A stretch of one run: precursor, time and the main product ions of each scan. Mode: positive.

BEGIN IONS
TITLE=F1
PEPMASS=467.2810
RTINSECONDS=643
112.0486 804
133.0851 348
163.1439 362
219.0210 469
229.1780 268
239.1681 254
260.1387 281
316.2245 549
324.1759 522
334.1999 737
353.2866 375
385.1672 862
385.1808 999
385.8595 817
387.3004 321
394.2264 335
406.4512 549
427.1783 522
430.2773 509
439.2317 281
439.9074 375
450.4753 469
END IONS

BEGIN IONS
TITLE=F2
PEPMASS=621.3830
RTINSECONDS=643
96.9274 69
133.0851 47
162.0952 90
230.9751 97
247.1421 99
265.1032 43
276.8024 102
295.1890 43
384.3196 71
385.1779 43
407.2165 121
475.2043 47
494.2331 116
498.8481 43
519.0393 50
574.2098 85
585.2982 142
608.9120 76
615.7649 50
621.3889 999
END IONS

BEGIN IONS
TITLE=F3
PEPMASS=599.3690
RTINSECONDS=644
96.9268 795
167.0987 530
177.1139 591
264.0782 428
273.1986 489
279.0941 530
283.2001 449
283.8391 489
289.0895 530
305.1725 714
309.1609 734
337.2088 653
402.2190 510
415.2516 449
424.6884 918
425.4245 693
475.1885 999
495.3510 591
509.3211 469
518.4513 734
557.4974 449
561.5323 795
END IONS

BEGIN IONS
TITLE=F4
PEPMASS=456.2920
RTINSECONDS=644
116.0616 714
117.0873 285
130.0363 285
141.0750 342
169.0226 514
238.1094 285
263.1961 314
275.1130 999
277.1126 357
290.2020 357
291.1992 400
310.2132 471
311.9576 714
334.8619 614
341.2865 699
342.8756 357
347.2051 671
374.1596 699
389.2481 599
389.2654 457
397.3036 300
410.3300 314
END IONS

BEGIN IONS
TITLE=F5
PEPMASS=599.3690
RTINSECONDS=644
133.0849 677
177.1128 881
210.1606 373
255.9624 677
283.1735 491
309.1609 576
315.1506 440
320.2242 356
323.2020 542
341.1437 999
345.2163 406
358.6883 423
372.1618 542
415.1706 373
417.0279 390
421.0696 457
426.9510 457
459.5402 525
559.2527 406
559.3295 525
562.3135 390
564.3942 423
END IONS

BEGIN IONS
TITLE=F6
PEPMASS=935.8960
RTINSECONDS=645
240.8672 24
275.1087 27
408.0052 37
409.4487 19
654.5256 20
725.1296 35
751.9802 21
755.2990 21
768.4280 27
774.1166 21
931.0342 30
935.8835 999
END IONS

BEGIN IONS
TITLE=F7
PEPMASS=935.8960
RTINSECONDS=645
117.0868 19
340.9005 18
367.1602 41
385.1512 81
479.9087 18
531.3217 21
589.0588 21
659.5765 27
707.3950 21
807.4424 50
854.2267 27
866.5998 24
868.1091 25
868.4499 19
873.5332 23
875.8598 26
882.2091 19
887.4612 19
891.3843 19
892.3389 26
892.8732 21
935.8885 999
END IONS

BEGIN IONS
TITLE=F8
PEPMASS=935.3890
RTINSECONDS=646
153.1292 17
281.1080 13
353.1832 19
453.1676 13
471.1912 14
514.1118 32
545.4349 15
599.9814 13
628.0920 13
687.5407 13
754.7880 14
805.2040 13
812.8862 13
840.3217 17
853.9633 21
883.3831 23
883.8748 14
884.3546 15
896.8492 20
909.4592 16
917.3307 13
935.3802 999
END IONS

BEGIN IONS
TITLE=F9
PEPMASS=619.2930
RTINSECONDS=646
145.1261 513
149.0153 648
225.1513 648
233.1405 756
242.1103 513
263.1945 486
265.2566 486
325.0494 486
333.0523 621
373.1876 513
392.3069 891
419.0276 621
421.1830 513
431.2200 486
435.8435 729
437.3000 486
444.3008 594
458.1693 648
481.3175 540
493.3075 648
566.0891 648
585.8817 999
END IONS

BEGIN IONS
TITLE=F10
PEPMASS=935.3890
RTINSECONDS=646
233.1815 31
387.2372 32
530.9156 112
548.4174 45
639.0952 32
679.1987 31
797.3235 45
804.6122 29
812.9656 34
850.9884 34
883.3843 29
893.3427 34
894.3762 55
895.4250 55
927.4698 43
935.3867 999
END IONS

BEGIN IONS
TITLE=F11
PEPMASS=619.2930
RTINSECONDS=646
127.1052 383
142.0891 914
164.9325 680
240.0858 999
247.1838 532
290.0641 489
327.1469 489
360.1404 468
363.9267 425
379.9855 468
386.8865 446
408.0489 468
409.2540 702
411.9509 596
435.2771 489
443.3496 532
490.3610 808
503.0931 829
506.7464 489
510.2436 446
541.3088 468
576.9542 489
END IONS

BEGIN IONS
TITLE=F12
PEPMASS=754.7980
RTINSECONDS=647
184.0827 31
195.0661 38
285.7108 43
285.8476 44
314.7598 32
382.0869 27
403.1341 35
415.3264 27
436.1946 29
442.8440 28
474.8004 69
519.0300 29
550.9003 53
605.3430 38
625.2330 71
625.7427 60
646.2342 41
669.9887 37
673.2745 35
712.3167 28
715.4367 29
754.8038 999
END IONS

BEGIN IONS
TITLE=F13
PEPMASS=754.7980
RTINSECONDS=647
153.1298 45
184.0692 96
287.1167 48
377.8728 45
385.1666 71
427.0763 53
429.2622 48
501.1473 76
513.6772 60
541.2060 68
554.1299 53
597.2516 45
625.2321 84
626.2590 50
668.7602 129
671.2613 48
700.3116 219
711.3952 50
711.7613 55
719.1199 48
729.7531 68
754.7979 999
END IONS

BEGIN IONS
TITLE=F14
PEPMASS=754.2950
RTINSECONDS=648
101.0669 491
184.1086 236
308.2285 164
408.2516 164
418.6633 245
428.1468 164
439.1388 164
467.2653 191
563.4957 218
582.7338 164
604.4530 227
668.7616 209
677.1619 409
677.9713 264
710.4703 191
719.0234 164
754.3008 999
END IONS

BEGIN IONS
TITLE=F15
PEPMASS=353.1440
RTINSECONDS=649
80.9524 71
107.0534 139
123.1186 92
141.0294 108
164.9267 105
167.0463 66
171.0031 95
189.0165 999
190.0194 139
217.0896 124
222.0635 68
223.1021 118
226.1006 79
244.2192 139
251.1831 71
254.2465 142
254.8777 171
271.0938 255
313.2686 79
335.1900 68
336.2704 97
347.9725 95
END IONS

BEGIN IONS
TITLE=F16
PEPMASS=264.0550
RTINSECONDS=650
67.0533 225
95.0832 202
96.0875 247
109.1049 213
123.0277 494
131.0692 236
137.0597 314
179.0905 225
182.9567 258
182.9963 225
194.0950 236
208.0423 999
208.1333 225
221.0456 561
221.1330 404
223.1126 281
234.0961 247
235.1359 808
247.0526 281
249.0985 269
249.1115 225
264.0544 225
END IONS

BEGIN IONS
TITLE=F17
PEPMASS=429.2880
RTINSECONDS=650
87.0465 407
168.1379 999
189.0038 276
201.0456 302
212.9360 460
215.0556 263
267.2692 802
268.9508 263
303.1976 355
305.8455 250
311.3029 329
341.2014 250
343.1922 250
352.2992 302
356.1026 381
374.1935 473
388.2048 250
389.1850 263
389.2133 250
389.2495 302
390.2453 316
413.1085 710
END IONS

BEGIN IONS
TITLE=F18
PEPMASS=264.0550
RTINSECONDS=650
97.0752 529
99.0466 412
121.0243 392
121.0983 412
125.0993 568
152.9897 529
165.0702 587
166.0284 431
173.0551 450
182.9624 470
191.0132 470
191.1187 392
194.0945 392
196.9780 412
208.1143 470
221.0447 392
222.1347 431
235.0548 744
235.1342 999
248.0924 392
249.0623 858
249.1396 490
END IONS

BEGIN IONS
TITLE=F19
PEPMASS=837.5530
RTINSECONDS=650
313.0220 11
341.1953 10
367.1119 13
438.9437 24
590.0696 10
593.1584 10
605.1046 15
626.2966 12
640.2629 11
648.2960 11
682.7452 11
741.2455 11
747.2930 13
755.0739 11
756.9526 12
756.9736 21
759.4391 10
773.2774 14
818.9125 11
820.6646 25
837.5583 999
END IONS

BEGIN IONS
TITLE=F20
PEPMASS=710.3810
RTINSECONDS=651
119.9512 422
143.0851 533
225.1553 533
306.9644 999
329.1584 533
381.2397 400
385.1785 444
391.1523 444
394.3362 444
415.1303 466
418.8501 400
455.7758 422
501.8281 444
533.1381 755
538.3011 400
551.7206 488
584.3096 555
594.3052 400
620.0041 444
676.4947 400
688.4192 821
698.4852 400
END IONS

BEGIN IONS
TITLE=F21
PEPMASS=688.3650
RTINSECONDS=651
133.0903 531
293.1490 425
373.1673 744
373.1817 425
374.3018 446
445.1372 404
495.3566 425
503.3194 999
506.0053 468
534.1507 446
537.1497 404
541.2213 489
566.5660 425
602.3374 446
610.0361 446
610.0953 446
611.2335 425
642.9213 701
647.3746 404
653.3957 404
670.2407 616
672.4178 701
END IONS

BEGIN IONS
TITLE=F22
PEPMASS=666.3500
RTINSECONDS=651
87.0677 697
156.9545 534
188.0659 511
195.1011 465
235.0318 604
289.2035 651
377.1506 488
379.1835 465
385.1769 465
386.1798 465
465.3541 465
508.7991 999
519.2079 558
521.9388 465
522.5085 441
539.1549 836
548.3150 465
562.8999 465
616.6648 651
621.4824 465
623.4758 441
640.9259 465
END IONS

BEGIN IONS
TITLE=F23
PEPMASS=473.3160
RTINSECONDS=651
173.0455 158
176.0452 293
183.1181 141
186.9998 118
189.0513 174
219.2085 113
220.9379 214
252.1049 163
264.1882 135
295.0631 135
299.2655 118
306.2227 118
315.1530 130
348.2462 135
349.1554 169
369.1316 118
387.2011 152
406.3312 191
415.2135 163
445.2469 265
455.3246 118
473.3123 999
END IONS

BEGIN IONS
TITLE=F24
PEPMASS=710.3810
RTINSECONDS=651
105.0759 280
125.0950 414
135.0850 341
152.0977 256
195.1340 256
204.1075 999
221.1348 268
290.1623 244
323.2529 317
367.1989 256
377.2705 244
385.1860 256
426.7191 268
443.1367 402
528.7549 463
546.6750 439
547.0782 402
547.9007 280
609.1757 256
626.2366 244
642.6226 597
699.8748 341
END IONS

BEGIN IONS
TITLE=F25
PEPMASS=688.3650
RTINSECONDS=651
107.0916 571
167.0597 448
237.1042 591
309.1985 999
361.1826 408
370.2480 510
385.1898 408
401.1681 550
447.1483 428
461.3380 652
466.3614 571
468.2159 530
508.8799 469
521.2130 571
543.0675 673
549.0361 469
584.9782 489
620.9609 448
636.6581 693
638.9376 550
657.2664 774
666.8668 428
END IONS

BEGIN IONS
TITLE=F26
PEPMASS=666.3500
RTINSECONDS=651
161.9423 375
191.0712 395
250.1049 458
287.0807 375
305.1868 520
311.0993 395
325.0789 375
329.9200 416
346.9042 437
352.1843 416
369.2208 375
385.1790 999
386.1783 416
432.7764 562
442.2238 895
451.8731 500
479.6994 479
537.6406 500
540.7747 416
575.3858 500
648.4506 437
654.7282 583
END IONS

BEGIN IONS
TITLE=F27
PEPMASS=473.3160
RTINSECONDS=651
124.9681 342
144.0845 276
171.0075 276
181.1163 250
190.1180 342
249.1518 302
260.0182 263
261.1388 434
292.1970 250
314.7626 434
315.1069 276
316.0016 460
351.1467 263
357.8771 408
382.1336 276
392.1635 999
413.2989 316
413.9534 329
427.3477 421
433.2429 289
433.2761 381
455.3122 749
END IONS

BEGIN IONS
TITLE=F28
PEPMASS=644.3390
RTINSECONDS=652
89.0557 318
126.0521 711
221.1375 394
311.1713 318
337.1365 454
349.1559 303
365.7474 666
366.6907 303
375.1843 303
385.1988 893
386.1880 348
397.2164 394
401.1454 303
421.2377 757
459.2802 969
465.1559 363
474.7808 545
501.1118 999
532.4464 454
547.0786 454
608.3516 378
611.3206 303
END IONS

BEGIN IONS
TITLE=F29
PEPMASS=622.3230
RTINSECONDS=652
112.1185 161
121.0641 134
124.0766 188
140.0795 168
164.9302 141
269.1606 208
352.9802 221
385.1773 161
397.2125 275
402.7328 161
405.7159 999
423.3101 141
452.2127 208
459.2801 154
460.2630 161
464.2456 147
466.3541 147
467.0126 188
498.8628 147
570.8109 201
571.7930 141
611.1127 174
END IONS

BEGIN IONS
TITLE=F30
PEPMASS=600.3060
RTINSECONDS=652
105.0688 303
106.0846 560
126.0953 363
177.1086 363
227.1229 348
304.2387 318
317.1632 333
318.2179 576
323.2185 348
401.1633 681
415.2626 363
432.1651 318
443.1478 469
473.2690 409
482.7469 318
485.8322 999
523.2610 621
541.8019 318
549.4338 515
554.8021 333
559.2239 333
581.6990 590
END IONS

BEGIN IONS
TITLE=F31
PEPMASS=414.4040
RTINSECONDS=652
60.0428 41
81.0649 39
81.0690 37
93.0358 63
95.0816 122
95.0902 124
97.1001 41
113.1311 43
157.0716 55
179.0631 39
197.0794 39
209.1429 90
263.2255 39
269.2227 39
366.4118 182
373.1572 92
374.1066 47
374.1672 71
378.4126 320
379.4080 81
396.4248 999
397.4251 205
END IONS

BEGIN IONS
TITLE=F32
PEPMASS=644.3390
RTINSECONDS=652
153.0962 592
209.1265 648
252.1211 999
315.1819 389
332.8594 370
334.1492 370
339.9760 462
350.9535 370
371.1746 389
382.7324 389
397.2679 407
409.1919 629
417.2116 425
428.3824 481
443.2409 370
452.3383 370
463.2543 518
481.3707 648
490.2550 481
535.0732 425
593.3029 629
605.3270 407
END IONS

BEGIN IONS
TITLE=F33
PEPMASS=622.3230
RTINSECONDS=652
105.0683 367
117.0519 408
151.1201 449
155.0742 816
156.1353 387
214.1195 428
263.2481 408
273.1090 449
297.0963 387
326.8344 449
335.0479 428
375.1444 510
375.2988 408
383.1908 673
424.1469 428
436.3065 428
563.3582 408
565.3548 387
571.3244 775
577.0463 387
581.1405 999
619.3955 428
END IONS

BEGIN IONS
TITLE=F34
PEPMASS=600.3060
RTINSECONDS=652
89.0571 234
89.0620 226
167.1209 234
171.1262 436
199.0893 234
218.1266 808
265.8253 627
406.1416 234
415.2516 266
424.0459 287
475.8286 511
477.1263 245
496.2257 276
507.2534 287
513.2313 255
516.3308 351
520.1121 223
536.2125 234
544.3261 999
548.8081 340
570.3574 319
582.2850 266
END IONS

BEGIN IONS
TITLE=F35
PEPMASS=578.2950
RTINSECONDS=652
105.0676 428
170.0924 489
183.2180 775
192.0465 591
238.1536 469
290.1476 673
295.1351 489
311.1931 408
331.6743 632
347.1723 550
352.3677 510
353.6716 428
366.2072 449
382.1732 489
409.3286 428
410.2493 489
414.8102 408
455.1732 428
485.8568 428
497.6919 836
507.3739 999
561.4612 489
END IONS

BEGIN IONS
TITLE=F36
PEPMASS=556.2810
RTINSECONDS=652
89.0624 999
133.0957 971
150.1279 305
155.0732 388
169.1289 694
244.1223 291
248.0494 305
255.2399 624
261.2317 472
269.1349 291
273.1428 319
275.1494 374
325.2321 652
331.1770 707
351.1775 458
351.6690 347
387.2003 361
467.7117 388
477.1353 319
480.7789 319
521.3737 305
538.2812 333
END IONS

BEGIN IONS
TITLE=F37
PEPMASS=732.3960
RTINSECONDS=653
80.9542 62
207.0779 67
302.2139 46
346.1792 41
384.2251 46
392.9911 41
406.2116 46
483.1189 53
505.1125 110
551.4415 64
607.8801 44
608.2234 48
647.2249 51
666.0729 41
696.3580 48
696.5281 46
717.6303 55
732.4068 999
END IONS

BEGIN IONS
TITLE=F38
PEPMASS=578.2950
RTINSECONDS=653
95.0486 412
107.9715 478
133.0887 608
151.0760 608
164.0843 586
200.1059 999
213.1014 716
229.1572 868
231.0993 456
250.8130 521
265.1310 673
279.1587 478
315.1852 912
323.9798 521
351.1272 716
354.1892 825
385.3221 716
387.2413 651
494.8340 521
523.2333 434
526.2878 456
561.3929 912
END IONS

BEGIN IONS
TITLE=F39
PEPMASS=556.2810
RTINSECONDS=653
133.0863 421
155.0756 613
177.1186 544
181.1054 368
213.0680 351
219.1622 438
229.1425 386
232.1074 351
232.1570 474
265.8085 701
272.1618 351
303.7643 421
320.1559 403
331.6772 368
385.1740 368
396.1947 491
423.2424 421
497.3162 491
500.2206 666
503.7574 368
514.0241 999
531.8752 368
END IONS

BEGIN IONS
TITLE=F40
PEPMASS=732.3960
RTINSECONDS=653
80.9481 383
141.0504 446
177.1150 574
187.1304 510
265.8611 468
298.8963 383
315.0888 446
348.7700 999
371.2598 532
401.1612 999
517.1619 808
528.3239 744
552.1038 425
574.7863 383
592.3548 446
604.8190 383
611.9440 425
650.8928 425
676.4181 446
691.3504 765
692.0706 446
701.2579 446
END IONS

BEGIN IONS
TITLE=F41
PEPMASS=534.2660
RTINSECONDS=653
199.1000 130
200.1007 192
228.2439 205
265.1441 999
338.2068 149
352.3461 230
352.3647 724
392.1197 143
396.1589 186
403.8385 136
422.2194 130
428.2223 149
435.1987 161
453.7711 149
473.2546 136
479.2632 155
481.7428 149
493.2396 267
493.2932 130
507.2696 161
516.2987 143
517.3380 161
END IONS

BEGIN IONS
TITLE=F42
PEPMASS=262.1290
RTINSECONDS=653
77.0345 284
95.0883 999
104.0101 247
105.0676 234
115.0564 370
133.9078 247
139.0079 234
142.0785 358
143.0875 234
144.0900 383
155.0702 678
156.0836 407
170.0897 296
170.1004 247
177.1132 506
179.0920 370
180.1741 259
220.1214 271
221.0983 284
248.1399 321
END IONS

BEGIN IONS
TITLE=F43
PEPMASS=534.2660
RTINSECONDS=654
98.0594 500
100.1138 595
117.0972 500
135.0359 571
159.0725 666
187.1482 547
255.0463 714
287.1675 690
291.2025 595
298.9530 690
331.1583 547
341.2264 619
341.8037 523
355.1959 547
386.9792 999
461.2379 571
479.3205 523
488.2747 523
505.2255 761
512.3171 523
512.7797 547
524.2917 619
END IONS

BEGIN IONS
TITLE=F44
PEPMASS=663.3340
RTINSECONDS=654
105.0696 27
107.0835 15
166.0887 14
171.1005 16
292.1267 30
357.2618 15
369.1226 15
382.7403 16
385.1860 16
401.1551 18
408.1841 19
414.2385 14
437.2141 19
448.8983 16
496.8198 14
561.8862 20
582.3134 29
615.8022 25
627.2870 23
645.0712 16
645.2174 14
663.3400 999
END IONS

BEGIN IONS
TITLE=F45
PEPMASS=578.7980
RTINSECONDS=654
128.0735 160
140.0727 203
214.0786 142
247.0989 142
251.1186 160
272.1606 191
303.2954 154
325.2041 191
361.6939 290
413.7671 130
415.3258 185
415.3387 185
429.2151 136
446.1090 210
493.2860 265
509.1439 136
511.5292 154
525.4326 136
525.6502 999
526.7919 419
533.3554 179
552.3041 635
END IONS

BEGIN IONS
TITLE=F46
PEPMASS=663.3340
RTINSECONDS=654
105.0633 9
105.0743 11
106.0802 19
207.0485 10
212.1103 9
233.7579 9
338.6734 9
351.2133 9
373.1912 22
405.2849 10
445.1992 9
458.7401 9
497.8310 9
513.2600 13
539.9378 9
552.2964 11
555.6591 10
560.1535 12
619.1221 9
659.8546 9
663.3405 999
END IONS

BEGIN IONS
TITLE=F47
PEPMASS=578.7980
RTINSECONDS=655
82.0409 605
159.0882 526
188.0997 526
215.0871 631
218.0871 526
229.1030 946
256.9399 552
281.8369 500
322.2986 684
385.1814 526
401.1533 762
416.3298 736
426.0496 999
444.0588 552
452.2352 526
452.2956 552
457.2439 526
527.2894 789
538.3593 684
549.5317 710
561.2807 710
564.3527 841
END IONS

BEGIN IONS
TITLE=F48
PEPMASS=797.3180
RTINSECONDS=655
162.1095 15
278.7042 53
347.1837 13
385.1794 29
401.1316 14
414.8997 15
453.1666 23
455.3620 17
530.1195 14
540.7809 15
554.0565 16
579.3555 24
600.2457 21
625.2499 20
668.2662 24
676.7574 18
684.4833 20
711.2661 59
751.1431 17
754.8065 21
756.4818 17
797.3250 999
END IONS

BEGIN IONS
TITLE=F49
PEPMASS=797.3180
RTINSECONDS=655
147.0988 214
185.0895 369
399.2785 214
428.2784 297
428.9834 285
454.2263 749
479.2603 238
491.3442 226
538.1423 238
540.2252 404
556.9766 214
604.6562 226
619.2888 226
625.1718 238
668.7591 849
668.8109 214
677.7118 238
711.2928 999
712.0684 393
753.1522 238
END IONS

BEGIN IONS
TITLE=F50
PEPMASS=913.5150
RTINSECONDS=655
291.1131 735
586.0815 999
587.9606 764
644.8279 529
648.2334 529
798.4574 587
831.9133 881
891.7977 764
893.9734 705
905.2804 558
END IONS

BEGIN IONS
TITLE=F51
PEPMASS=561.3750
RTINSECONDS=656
257.2329 137
283.1457 50
293.2080 62
355.9353 65
385.1704 70
385.1945 82
386.1900 122
400.0610 67
413.1970 55
415.2642 50
447.9789 85
451.3668 117
457.2376 67
458.2377 92
474.8307 127
489.3249 132
499.9678 60
515.2070 67
517.2247 77
525.3512 50
551.4287 90
561.3728 999
END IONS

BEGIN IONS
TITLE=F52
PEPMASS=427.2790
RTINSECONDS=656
91.0569 278
96.9197 252
153.0995 707
180.9078 353
188.0692 328
217.0706 303
227.1229 265
231.0671 492
252.1410 252
254.1931 252
301.1117 316
310.1833 328
315.1687 341
343.2264 328
381.2613 353
381.6639 568
385.1844 631
386.1880 252
387.1613 795
387.1887 480
387.2290 252
427.2763 999
END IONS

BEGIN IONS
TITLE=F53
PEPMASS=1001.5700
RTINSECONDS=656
458.0484 56
491.8709 17
630.6630 28
632.6599 19
680.8083 14
686.4296 15
695.3091 14
717.4495 20
737.2308 14
878.9018 14
917.9122 17
947.5801 15
1001.5648 999
END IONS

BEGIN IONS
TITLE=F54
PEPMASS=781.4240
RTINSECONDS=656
90.0700 45
132.0369 29
180.0935 15
184.0789 42
212.0582 14
327.1339 17
351.1359 36
426.7992 20
430.9199 17
462.9236 16
495.3041 25
512.2255 15
535.3257 16
563.7685 15
626.8090 32
635.7944 17
643.4274 15
680.7963 18
736.9532 17
745.3674 16
768.1963 15
781.4321 999
END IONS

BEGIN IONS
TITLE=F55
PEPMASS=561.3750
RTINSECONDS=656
125.0964 118
251.0499 255
252.9878 230
264.2013 131
280.1795 149
324.0648 156
339.1940 118
347.1277 131
357.0063 162
364.2669 162
391.4345 125
397.1372 206
434.2416 162
439.1381 125
446.0493 174
448.2915 212
454.9641 118
508.5288 237
521.2393 224
534.2798 125
541.6678 125
561.3748 999
END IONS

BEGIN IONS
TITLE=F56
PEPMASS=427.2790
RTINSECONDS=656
101.0600 308
109.1021 318
111.0430 242
157.0301 263
159.1133 297
189.0572 286
211.0737 263
222.9043 274
252.9115 274
260.8264 220
301.1093 242
315.1613 231
327.9511 845
346.2241 242
347.0830 384
366.3314 999
386.1740 472
386.1927 582
387.1721 593
387.2733 373
409.2898 242
409.3121 231
END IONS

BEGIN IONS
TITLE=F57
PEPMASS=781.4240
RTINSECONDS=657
148.0931 18
184.0746 23
214.1768 20
229.1181 18
259.0487 18
359.9751 20
385.1746 28
395.3749 24
401.1447 25
408.3079 35
425.1546 18
434.8036 19
463.1628 24
581.8319 18
633.2166 27
639.8008 45
650.7556 23
664.2931 20
762.2582 22
765.0057 20
775.3397 22
781.4276 999
END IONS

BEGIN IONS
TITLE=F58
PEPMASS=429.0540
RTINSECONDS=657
111.0821 253
117.0282 320
121.0983 280
123.0396 266
145.0858 440
170.9986 280
171.9844 266
189.0165 266
191.0966 253
200.2146 586
229.8909 346
311.2979 506
317.1393 999
326.2016 293
368.2871 280
369.1278 280
382.1421 320
388.1706 266
388.2307 440
389.3248 333
399.1287 266
412.2742 320
END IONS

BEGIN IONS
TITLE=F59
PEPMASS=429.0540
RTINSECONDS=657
147.0128 444
147.0657 400
169.1233 444
171.0081 444
189.0123 599
217.0404 555
246.1363 555
256.9377 466
259.1266 466
259.1935 400
301.1564 444
318.1443 599
331.1774 489
333.1823 533
336.2053 622
341.0240 666
372.0312 555
383.2851 599
388.1281 444
389.1859 999
389.2136 622
404.4416 622
END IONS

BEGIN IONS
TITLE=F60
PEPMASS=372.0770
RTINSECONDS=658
73.0494 224
147.1026 55
149.0434 52
149.0507 46
206.1555 46
207.1359 46
251.0543 51
251.9759 51
266.9971 574
267.0083 999
267.9986 259
268.0138 104
268.9911 213
270.9912 55
273.1660 95
277.1505 84
281.0406 51
282.0512 215
283.0640 69
331.2712 58
332.2313 51
355.0667 235
END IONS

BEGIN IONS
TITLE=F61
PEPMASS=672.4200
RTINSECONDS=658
89.0583 25
139.1237 39
238.0841 25
238.9490 30
294.7950 26
301.0768 43
323.2727 25
333.2034 36
380.2628 23
385.1873 25
434.8860 34
503.3463 26
527.4587 25
582.2758 32
583.2744 89
611.1857 23
631.1006 32
632.2321 25
632.2756 31
637.4268 34
654.4423 27
672.4298 999
END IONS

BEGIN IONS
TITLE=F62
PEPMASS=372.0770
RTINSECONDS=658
58.0132 38
73.0335 38
105.0766 63
133.1042 107
159.1129 38
197.0306 40
212.1685 114
227.1383 57
265.0417 71
267.0003 999
267.0181 139
267.9875 95
268.0010 128
268.0125 101
268.9927 80
281.0486 65
282.0421 156
295.2337 82
312.1135 42
354.2273 78
355.0611 46
355.0744 67
END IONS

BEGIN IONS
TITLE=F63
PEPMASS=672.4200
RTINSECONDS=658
111.0449 458
208.0920 278
227.9922 250
359.2088 278
364.2599 416
369.2352 361
385.1740 291
388.7372 291
410.7407 278
439.0008 389
445.1976 291
448.2069 305
532.2200 361
585.3377 278
587.2725 278
591.3402 333
612.3849 291
624.2358 472
632.1062 694
633.1957 430
653.9012 291
654.6179 999
END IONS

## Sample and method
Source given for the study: cover crops
Preparation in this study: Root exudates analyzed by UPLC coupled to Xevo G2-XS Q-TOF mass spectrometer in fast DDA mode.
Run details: material: root exudate
Dataset: CoverCrop RootExudates LCMS/MS DDA
Accession: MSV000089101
